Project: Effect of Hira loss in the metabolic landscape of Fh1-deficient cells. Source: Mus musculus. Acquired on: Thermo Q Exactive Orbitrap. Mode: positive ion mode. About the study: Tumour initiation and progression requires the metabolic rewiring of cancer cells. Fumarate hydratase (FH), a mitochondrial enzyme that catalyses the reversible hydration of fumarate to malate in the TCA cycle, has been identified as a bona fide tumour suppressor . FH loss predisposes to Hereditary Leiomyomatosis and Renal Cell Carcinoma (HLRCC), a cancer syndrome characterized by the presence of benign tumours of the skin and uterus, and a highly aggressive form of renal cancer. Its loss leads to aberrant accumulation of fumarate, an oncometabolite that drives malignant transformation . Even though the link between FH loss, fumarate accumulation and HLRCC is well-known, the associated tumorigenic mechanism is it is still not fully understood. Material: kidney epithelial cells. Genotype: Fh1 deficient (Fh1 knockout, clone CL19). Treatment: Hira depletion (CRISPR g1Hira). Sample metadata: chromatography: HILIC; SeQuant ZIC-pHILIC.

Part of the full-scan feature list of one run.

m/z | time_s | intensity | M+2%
79.021 | 989 | 3.1e6 | -
83.060 | 990 | 3.6e6 | -
146.165 | 991 | 1.5e7 | -
95.060 | 991 | 4.1e6 | -
234.077 | 992 | 2.5e7 | 1
79.021 | 1000 | 4.6e6 | -
112.087 | 1000 | 4.5e6 | -
212.033 | 1002 | 6.9e6 | 5
129.957 | 1004 | 5.6e6 | -
128.948 | 1004 | 3.4e6 | -
402.882 | 1005 | 2.7e7 | -
614.810 | 1005 | 4.4e6 | 3
811.802 | 1005 | 2.5e6 | -
760.792 | 1005 | 2.5e6 | -
274.910 | 1006 | 8.9e7 | 2
340.882 | 1006 | 3.8e7 | 2
380.900 | 1006 | 2.1e7 | 3
570.847 | 1006 | 1.1e7 | 4
486.838 | 1006 | 1.0e7 | -
552.810 | 1006 | 1.0e7 | 3
654.829 | 1006 | 8.5e6 | -
314.902 | 1006 | 6.8e6 | -
212.936 | 1006 | 6.7e6 | -
530.828 | 1006 | 5.8e6 | -
105.042 | 1006 | 4.3e6 | -
636.792 | 1006 | 4.3e6 | -
698.792 | 1006 | 4.0e6 | 4
442.900 | 1006 | 2.9e6 | -
720.774 | 1006 | 2.5e6 | -
128.953 | 1007 | 5.3e8 | -
234.918 | 1007 | 1.2e8 | 1
168.946 | 1007 | 9.2e7 | -
318.900 | 1007 | 5.1e7 | 2
296.918 | 1007 | 3.2e7 | 2
380.874 | 1007 | 2.4e7 | 2
424.864 | 1007 | 1.8e7 | 3
446.846 | 1007 | 1.8e7 | -
252.928 | 1007 | 1.8e7 | -
464.882 | 1007 | 1.7e7 | 4
526.883 | 1007 | 1.6e7 | 4
486.864 | 1007 | 1.6e7 | 4
548.865 | 1007 | 1.4e7 | -
208.938 | 1007 | 1.4e7 | -
632.847 | 1007 | 1.2e7 | 4
716.829 | 1007 | 1.0e7 | 5
508.846 | 1007 | 8.5e6 | 4
800.811 | 1007 | 7.2e6 | 4
592.828 | 1007 | 7.0e6 | 5
610.865 | 1007 | 6.7e6 | 4
676.810 | 1007 | 5.7e6 | 3
694.847 | 1007 | 5.4e6 | -
738.810 | 1007 | 5.2e6 | 3
358.918 | 1007 | 4.6e6 | -
884.793 | 1007 | 4.3e6 | -
822.793 | 1007 | 3.9e6 | -
658.773 | 1007 | 3.7e6 | -
778.829 | 1007 | 3.5e6 | -
842.802 | 1007 | 2.4e6 | -
358.892 | 1008 | 6.4e6 | -
420.867 | 1008 | 3.5e6 | -
592.802 | 1008 | 3.3e6 | 15
354.895 | 1008 | 2.7e6 | -
130.958 | 1010 | 3.2e6 | -
274.935 | 1011 | 3.3e6 | -
105.042 | 1011 | 2.9e6 | -
78.956 | 1012 | 3.9e6 | -
356.855 | 1014 | 8.0e6 | 6
396.848 | 1014 | 5.8e6 | 10
564.838 | 1014 | 3.5e6 | -
462.820 | 1014 | 3.4e6 | 6
440.838 | 1014 | 3.1e6 | -
648.821 | 1014 | 2.9e6 | -
290.884 | 1015 | 1.8e7 | 6
334.874 | 1015 | 1.2e7 | 7
312.892 | 1015 | 7.4e6 | 6
396.874 | 1015 | 5.1e6 | 7
418.856 | 1015 | 5.0e6 | -
480.856 | 1015 | 4.6e6 | 7
268.902 | 1015 | 4.6e6 | -
542.857 | 1015 | 4.4e6 | 7
502.838 | 1015 | 3.5e6 | 7
228.910 | 1015 | 2.6e6 | -
250.891 | 1017 | 2.9e7 | 7
184.920 | 1017 | 2.3e7 | 7
224.912 | 1017 | 3.2e6 | -
412.822 | 1017 | 2.6e6 | -
144.927 | 1018 | 1.0e8 | 8
372.829 | 1018 | 3.3e6 | -
266.865 | 1019 | 1.2e7 | 15
200.894 | 1019 | 8.5e6 | -
306.858 | 1019 | 6.6e6 | 13
350.847 | 1019 | 4.2e6 | 15
328.866 | 1019 | 2.7e6 | -
160.901 | 1020 | 3.1e7 | 14
78.956 | 1020 | 1.2e7 | -
94.930 | 1020 | 4.7e6 | -
282.839 | 1020 | 3.0e6 | -
101.071 | 1021 | 2.5e6 | -
176.875 | 1023 | 3.2e6 | -
79.021 | 1027 | 3.1e6 | -
250.051 | 1032 | 2.3e7 | 9
101.071 | 1034 | 4.3e6 | -
79.021 | 1035 | 3.4e6 | -
79.021 | 1039 | 3.3e6 | -
104.071 | 1039 | 2.7e6 | -
101.071 | 1040 | 4.0e6 | -
95.060 | 1040 | 3.3e6 | -
101.071 | 1048 | 4.1e6 | -
79.021 | 1049 | 3.3e6 | -
101.071 | 1053 | 4.2e6 | -
104.071 | 1053 | 3.1e6 | -
95.060 | 1054 | 3.4e6 | -
79.021 | 1054 | 3.3e6 | -
104.071 | 1061 | 3.8e6 | -
112.087 | 1065 | 5.7e6 | -
79.021 | 1065 | 3.3e6 | -
101.071 | 1066 | 4.2e6 | -
112.087 | 1070 | 5.4e6 | -
95.060 | 1070 | 3.2e6 | -
146.165 | 1075 | 1.6e7 | -
144.982 | 1075 | 2.6e6 | -
79.021 | 1081 | 3.3e6 | -
112.087 | 1087 | 5.2e6 | -
95.060 | 1088 | 3.2e6 | -
101.071 | 1096 | 3.4e6 | -
101.071 | 1098 | 4.6e6 | -
79.021 | 1098 | 3.8e6 | -
104.071 | 1098 | 3.8e6 | -
271.143 | 1106 | 1.1e7 | -
112.087 | 1112 | 6.3e6 | -
101.071 | 1112 | 4.5e6 | -
79.021 | 1112 | 4.3e6 | -
95.060 | 1112 | 3.8e6 | -
104.071 | 1113 | 4.1e6 | -
112.087 | 1125 | 5.1e6 | -
79.021 | 1125 | 3.6e6 | -
95.060 | 1129 | 3.3e6 | -
112.087 | 1132 | 5.8e6 | -
104.071 | 1132 | 4.0e6 | -
101.071 | 1132 | 4.0e6 | -
101.071 | 1143 | 3.6e6 | -
95.060 | 1155 | 2.6e6 | -
445.164 | 1156 | 5.6e6 | 10
101.071 | 1160 | 3.5e6 | -
112.087 | 1165 | 4.2e6 | -
112.087 | 1170 | 7.0e6 | -
423.182 | 1170 | 3.9e6 | -
79.021 | 1173 | 6.5e6 | -
101.071 | 1173 | 4.7e6 | -
101.071 | 1178 | 4.5e6 | -
95.060 | 1178 | 3.9e6 | -
83.060 | 1178 | 2.4e6 | -
104.070 | 1183 | 4.0e6 | -
104.070 | 1190 | 3.7e6 | -
112.087 | 1190 | 3.1e6 | -
79.021 | 1194 | 4.3e6 | -
79.021 | 1210 | 3.4e6 | -
79.021 | 1221 | 5.0e6 | -
146.165 | 1224 | 2.5e6 | -
79.021 | 1227 | 3.6e6 | -
423.182 | 1230 | 3.4e6 | 9
104.070 | 1230 | 3.4e6 | -
104.070 | 1236 | 4.2e6 | -
95.060 | 1239 | 3.5e6 | -
304.248 | 1242 | 6.6e6 | -
101.071 | 1242 | 4.7e6 | -
112.087 | 1243 | 6.0e6 | -
212.095 | 1246 | 3.4e8 | 4
112.087 | 1247 | 8.0e6 | -
104.071 | 1247 | 5.2e6 | -
146.165 | 1248 | 7.2e6 | -
276.195 | 1253 | 3.5e6 | -
95.060 | 1254 | 6.4e6 | -
112.087 | 1255 | 8.8e6 | -
104.071 | 1255 | 6.1e6 | -
79.021 | 1255 | 4.2e6 | -
88.076 | 1255 | 2.9e6 | -
79.021 | 1260 | 3.2e6 | -
83.060 | 1270 | 3.2e6 | -
112.087 | 1275 | 8.1e6 | -
104.071 | 1275 | 4.9e6 | -
95.060 | 1275 | 4.8e6 | -
101.071 | 1275 | 4.7e6 | -
124.087 | 1275 | 2.5e6 | -
79.021 | 1279 | 3.5e6 | -
101.071 | 1285 | 4.5e6 | -
101.071 | 1288 | 4.5e6 | -
79.021 | 1288 | 2.5e6 | -
124.087 | 1289 | 2.6e6 | -
124.087 | 1297 | 2.6e6 | -
79.021 | 1301 | 3.1e6 | -
144.982 | 1302 | 6.2e6 | -
95.060 | 1302 | 4.9e6 | -
88.076 | 1302 | 2.5e6 | -
146.165 | 1325 | 3.3e6 | -
104.071 | 1334 | 3.9e6 | -
79.021 | 1334 | 2.4e6 | -
124.087 | 1338 | 3.7e6 | -
144.982 | 1344 | 5.2e6 | -
143.081 | 1353 | 3.7e6 | -
101.071 | 1355 | 8.6e6 | -
79.021 | 1357 | 2.6e6 | -
143.081 | 1365 | 4.2e6 | -
104.071 | 1385 | 4.1e6 | -
79.021 | 1393 | 2.9e6 | -
143.081 | 1394 | 4.6e6 | -
101.071 | 1407 | 1.3e7 | -
104.071 | 1407 | 5.2e6 | -
124.087 | 1426 | 5.1e6 | -
143.081 | 1426 | 4.7e6 | -
95.060 | 1426 | 4.4e6 | -
79.021 | 1426 | 2.9e6 | -
146.165 | 1437 | 4.0e6 | -
95.060 | 1444 | 3.7e6 | -
95.060 | 1460 | 4.0e6 | -
79.021 | 1470 | 2.6e6 | -
112.087 | 1478 | 7.7e6 | -
104.071 | 1478 | 6.6e6 | -
95.060 | 1478 | 5.4e6 | -
104.071 | 1491 | 5.2e6 | -
